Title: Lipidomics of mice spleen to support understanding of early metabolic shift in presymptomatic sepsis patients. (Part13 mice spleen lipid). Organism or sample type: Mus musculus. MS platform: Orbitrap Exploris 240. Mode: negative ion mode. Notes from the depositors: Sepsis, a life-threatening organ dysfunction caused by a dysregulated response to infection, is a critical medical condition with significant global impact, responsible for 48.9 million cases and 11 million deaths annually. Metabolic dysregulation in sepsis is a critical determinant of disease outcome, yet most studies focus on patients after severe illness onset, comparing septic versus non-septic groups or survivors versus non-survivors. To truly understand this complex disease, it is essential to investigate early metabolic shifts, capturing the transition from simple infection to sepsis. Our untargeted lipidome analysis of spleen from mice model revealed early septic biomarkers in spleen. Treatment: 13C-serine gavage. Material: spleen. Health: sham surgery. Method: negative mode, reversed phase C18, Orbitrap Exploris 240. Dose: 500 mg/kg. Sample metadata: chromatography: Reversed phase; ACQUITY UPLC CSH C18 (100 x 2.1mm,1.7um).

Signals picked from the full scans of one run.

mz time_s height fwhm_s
512.166 436 2.0e5 20
985.472 436 1.1e5 8
1030.466 436 1.4e5 9
761.515 436 1.2e5 15
801.126 436 1.1e5 5
223.028 437 3.0e5 14
1085.476 438 1.7e5 12
297.047 438 1.5e5 8
1027.230 438 1.3e5 6
371.066 438 1.3e5 7
892.464 438 2.3e5 8
804.197 439 3.0e5 8
877.215 439 2.3e5 10
1031.536 439 1.6e5 9
972.492 439 1.1e5 10
830.494 440 3.8e5 9
878.522 440 3.4e5 8
910.522 440 2.5e5 9
313.078 440 2.4e5 12
491.359 440 2.2e5 12
884.517 440 2.2e5 11
940.539 440 1.8e5 8
1017.485 440 1.7e5 8
1154.464 440 1.3e5 12
522.195 440 1.2e5 18
890.252 440 1.2e5 6
816.531 440 7.1e5 9
1024.504 440 5.4e5 10
843.549 440 2.9e5 9
805.194 440 2.5e5 9
1086.475 440 2.1e5 11
493.242 441 5.7e5 46
803.196 441 4.3e5 8
962.534 441 4.1e5 10
760.513 441 2.4e5 13
946.491 441 1.9e5 10
958.523 442 2.0e5 9
826.479 442 1.2e5 8
978.507 442 1.2e5 10
911.571 442 3.0e5 6
210.950 443 9.4e5 77
1092.493 443 2.1e5 12
228.960 443 1.2e5 41
256.955 444 8.3e5 76
252.997 444 1.6e5 50
346.018 444 2.5e5 24
229.874 444 2.5e5 54
720.497 445 2.2e5 9
261.892 446 2.2e5 10
231.918 446 1.6e5 12
271.921 446 1.4e5 51
879.594 446 1.4e5 9
492.109 448 2.0e5 11
257.819 448 1.8e5 7
255.822 448 1.5e5 12
219.845 448 8.0e5 10
221.842 448 4.7e5 10
242.943 448 2.9e5 12
878.590 448 2.6e5 11
310.931 448 1.3e5 9
209.834 448 1.2e5 10
440.889 449 1.6e5 11
928.074 449 1.5e5 6
912.029 449 1.4e5 4
914.028 450 1.6e5 5
751.587 450 1.3e5 8
958.054 450 1.8e5 5
961.051 450 1.3e5 6
1118.507 450 1.1e5 5
952.051 451 3.6e5 6
968.084 451 2.9e5 5
918.481 451 2.2e5 8
930.112 451 2.1e5 8
982.087 451 1.8e5 7
919.207 451 1.5e5 8
976.130 451 1.2e5 7
749.580 451 9.4e5 8
861.550 451 4.7e5 6
203.082 451 2.6e5 8
988.549 451 1.7e5 11
804.105 451 1.2e5 7
920.562 452 6.7e5 10
892.171 452 3.6e5 7
954.121 452 3.6e5 7
982.533 452 3.4e5 9
570.466 452 2.7e5 7
962.468 452 2.6e5 8
201.071 452 1.9e5 9
858.187 452 1.8e5 6
900.498 452 1.7e5 10
655.067 452 1.6e5 7
811.127 452 1.4e5 6
986.468 452 1.4e5 7
803.106 452 1.3e5 7
607.328 452 1.2e5 50
904.537 452 1.2e5 7
203.087 453 7.1e5 11
893.158 453 6.3e5 8
895.156 453 5.6e5 6
859.185 453 5.2e5 7
931.153 453 4.6e5 7
856.510 453 4.1e5 6
648.481 453 4.1e5 6
853.134 453 4.0e5 6
953.122 453 3.7e5 7
203.074 453 2.6e5 9
1050.519 453 2.2e5 10
672.100 453 2.2e5 6
746.569 453 2.2e5 8
984.087 453 2.2e5 6
786.528 453 2.0e5 7
869.565 453 1.6e5 6
521.083 453 1.3e5 5
744.563 453 9.3e5 8
580.495 453 7.8e5 7
894.160 453 5.7e5 8
653.087 453 4.4e5 6
962.081 453 4.0e5 9
894.481 453 3.6e5 9
842.547 453 2.6e5 9
880.152 453 2.2e5 8
745.050 453 1.8e5 8
918.205 453 1.4e5 7
671.099 454 3.0e5 7
231.932 454 2.1e5 10
955.450 454 1.8e5 10
597.485 454 1.6e5 6
857.125 454 1.4e5 12
889.160 454 1.3e5 7
227.492 454 1.2e5 11
734.534 455 2.3e5 7
963.473 455 1.3e5 10
877.213 455 1.2e5 5
994.490 455 1.2e5 10
832.510 455 5.0e5 9
1017.487 455 1.2e5 11
745.565 456 4.7e5 8
730.178 456 1.2e5 4
1062.476 457 2.2e5 12
686.152 457 2.2e5 9
687.149 457 1.6e5 8
878.122 457 1.4e5 6
1008.539 457 1.2e5 10
969.171 457 1.1e5 7
685.151 457 2.6e5 9
1068.493 457 2.2e5 11
835.569 457 2.0e5 8
916.539 457 2.0e5 8
990.481 457 1.6e5 10
886.519 458 2.4e5 7
964.533 458 1.5e5 7
760.189 458 1.4e5 5
967.174 458 1.3e5 9
923.499 458 1.1e5 7
593.122 459 7.2e5 8
792.531 459 6.4e5 10
1000.504 459 5.9e5 9
594.123 459 4.8e5 8
938.534 459 4.5e5 10
445.084 459 3.5e5 7
819.550 459 2.8e5 10
641.106 459 2.1e5 6
1007.534 459 1.9e5 8
954.508 459 1.8e5 9
1002.510 459 1.4e5 6
1136.481 459 1.3e5 8
1006.522 459 1.3e5 7
824.184 459 1.2e5 10
757.190 459 6.3e5 6
505.051 459 4.9e5 7
854.522 459 3.3e5 10
834.565 459 3.0e5 9
993.487 459 1.8e5 10
1130.464 459 1.7e5 10
828.196 459 1.7e5 7
1061.474 459 1.6e5 8
829.193 460 6.1e5 7
860.518 460 2.7e5 11
900.120 460 2.5e5 7
922.495 460 2.0e5 10
847.086 460 1.9e5 8
887.531 460 1.8e5 9
1016.478 460 1.5e5 10
1006.459 460 1.5e5 7
948.490 460 1.2e5 6
988.482 460 1.1e5 8
820.188 461 9.2e5 7
952.096 461 4.5e5 8
1001.508 461 2.9e5 12
890.089 461 1.6e5 7
832.191 461 1.5e5 7
891.089 461 1.5e5 9
799.162 461 1.2e5 9
858.525 461 1.2e5 10
942.067 461 1.9e5 7
916.165 461 1.7e5 6
884.053 462 7.8e5 7
882.055 462 5.9e5 7
299.002 462 3.9e5 75
688.492 463 2.4e5 9
204.974 463 1.7e5 37
607.328 463 1.3e5 22
341.049 464 2.8e5 25
207.837 466 4.0e5 18
708.497 466 1.2e5 8
219.845 467 7.7e5 18
854.061 469 6.2e5 7
852.063 469 5.3e5 7
257.819 469 2.0e5 17
761.581 469 1.5e5 8
209.834 469 1.4e5 18
844.032 469 1.3e5 7
205.840 470 3.9e5 18
229.920 470 2.1e5 18
862.091 470 8.0e5 8
261.892 470 2.5e5 18
872.119 470 2.5e5 7
494.106 470 2.1e5 16
263.889 470 1.6e5 18
815.174 470 1.6e5 8
897.188 470 1.5e5 9
847.165 470 1.5e5 7
896.187 470 1.5e5 8
931.134 470 1.3e5 9
939.160 470 1.1e5 9
870.478 471 1.9e5 9
922.074 471 1.8e5 7
308.908 471 1.4e5 19
898.189 471 1.4e5 9
833.188 472 7.3e5 7
947.181 472 6.1e5 10
567.088 472 4.9e5 7
814.539 472 2.6e5 8
1007.148 472 2.5e5 11
874.482 472 1.7e5 9
817.160 472 1.5e5 9
893.155 472 8.9e5 7
869.165 472 7.2e5 8
879.193 472 6.1e5 7
221.842 472 5.4e5 19
803.105 472 4.2e5 7
896.562 472 4.0e5 11
521.082 472 3.7e5 7
958.532 472 2.3e5 10
217.866 472 2.2e5 20
933.102 472 1.9e5 7
818.547 472 1.8e5 9
1026.520 472 1.5e5 12
1010.138 472 1.5e5 9
964.549 472 1.3e5 13
946.578 472 1.2e5 9
806.495 473 6.6e5 9
932.101 473 1.8e5 8
863.162 473 1.7e5 7
836.475 473 1.3e5 7
796.466 473 1.3e5 10
868.465 474 4.4e5 9
215.868 474 3.5e5 20
502.138 474 3.0e5 18
492.109 474 2.5e5 14
936.452 474 2.6e5 10
255.822 474 1.9e5 17
773.533 475 2.7e5 10
764.544 476 7.9e5 5
1047.116 479 2.8e5 16
1086.129 479 1.3e5 5
790.538 480 3.8e5 10
1038.131 480 2.3e5 14
746.513 480 2.1e5 10
502.859 480 1.1e5 13
1063.227 480 3.7e5 10
1071.064 480 2.1e5 14
1067.207 480 2.1e5 11
378.918 480 1.4e5 10
249.978 481 8.7e5 3
235.926 481 7.6e5 3
1090.104 481 4.5e5 14
976.132 481 3.8e5 5
1110.106 481 3.2e5 3
966.102 481 3.0e5 14
1101.133 481 2.7e5 14
973.219 481 2.5e5 10
1028.096 481 2.3e5 12
1067.134 481 1.9e5 6
1064.125 481 1.9e5 10
1035.157 481 1.7e5 8
1058.102 481 1.7e5 12
1119.135 481 1.6e5 3
1034.157 481 1.6e5 9
994.202 481 1.4e5 10
1055.093 482 5.1e5 8
1054.092 482 2.7e5 12
288.936 482 2.6e5 75
1028.193 482 1.9e5 12
996.195 482 1.6e5 13
1108.108 482 1.5e5 6
227.494 482 1.3e5 5
836.581 482 7.5e5 8
242.943 482 3.7e5 74
1072.180 482 2.6e5 8
440.888 482 2.6e5 12
299.044 482 2.6e5 7
791.541 482 2.0e5 8
987.210 482 1.8e5 8
508.875 482 1.6e5 12
869.180 482 1.5e5 4
1134.148 482 1.5e5 6
729.177 482 1.4e5 12
730.178 482 1.4e5 8
1095.098 482 1.3e5 13
225.025 483 7.1e5 6
579.070 483 4.7e5 7
1068.065 483 4.5e5 14
1065.214 483 3.8e5 12
952.330 483 3.8e5 5
1067.068 483 3.7e5 11
997.122 483 3.1e5 10
1053.095 483 2.2e5 10
1029.097 483 2.2e5 13
1036.156 483 2.0e5 5
955.126 483 2.0e5 15
1089.183 483 1.9e5 10
986.212 483 1.8e5 8
985.213 483 1.6e5 8
953.110 483 1.3e5 4
988.152 483 1.3e5 8
834.522 483 1.1e5 5
237.812 483 1.1e5 5
507.121 483 5.4e5 7
741.159 483 4.5e5 6
1091.106 483 4.4e5 14
976.232 483 4.4e5 6
298.047 483 4.0e5 8
669.119 483 3.6e5 7
1064.226 483 3.4e5 7
995.124 483 3.3e5 9
203.074 483 3.1e5 15
1066.067 483 2.9e5 12
670.120 483 2.6e5 7
1056.097 483 2.4e5 15
1005.152 483 1.9e5 10
993.200 483 1.9e5 12
867.185 483 1.8e5 9
1076.104 483 1.5e5 13
1013.231 483 1.5e5 10
997.193 483 1.4e5 10
1084.130 483 1.3e5 10
203.087 484 7.2e5 15
671.119 484 2.0e5 6
974.220 484 1.9e5 6
317.072 484 1.3e5 7
998.122 485 2.0e5 10
1109.109 485 1.9e5 12
1063.126 485 1.9e5 13
372.901 485 1.8e5 32
1041.194 485 1.6e5 5
570.846 485 1.5e5 16
1118.140 485 1.4e5 4
227.492 485 1.4e5 16
787.165 485 1.2e5 6
1071.178 485 2.8e5 13
953.130 485 2.7e5 12
862.489 485 1.4e5 9
868.186 485 1.3e5 9
969.161 485 1.2e5 7
894.480 486 3.9e5 10
310.931 486 1.9e5 19
1072.064 486 1.8e5 10
1048.160 486 1.7e5 5
1092.104 487 5.8e5 14
887.565 487 5.6e5 7
1073.178 487 3.1e5 11
1100.132 487 3.0e5 14
1039.129 487 2.8e5 13
996.125 487 2.5e5 10
995.198 487 2.4e5 11
900.498 487 1.7e5 8
963.471 487 1.5e5 10
1110.105 487 1.2e5 4
832.510 487 6.5e5 10
967.101 487 1.8e5 7
201.071 487 1.8e5 17
1102.132 488 3.2e5 13
822.482 488 1.7e5 3
928.564 488 1.7e5 8
654.089 489 1.8e5 10
977.129 489 1.2e5 9
792.143 489 8.8e5 9
865.592 489 6.6e5 8
962.468 489 3.0e5 9
927.562 489 2.8e5 10
968.091 489 2.0e5 8
811.127 489 1.3e5 8
859.185 490 3.9e5 9
995.548 490 2.1e5 6
921.083 490 1.5e5 8
798.558 490 1.3e5 5
227.496 490 1.2e5 5
788.578 490 1.1e5 7
893.170 491 3.2e5 8
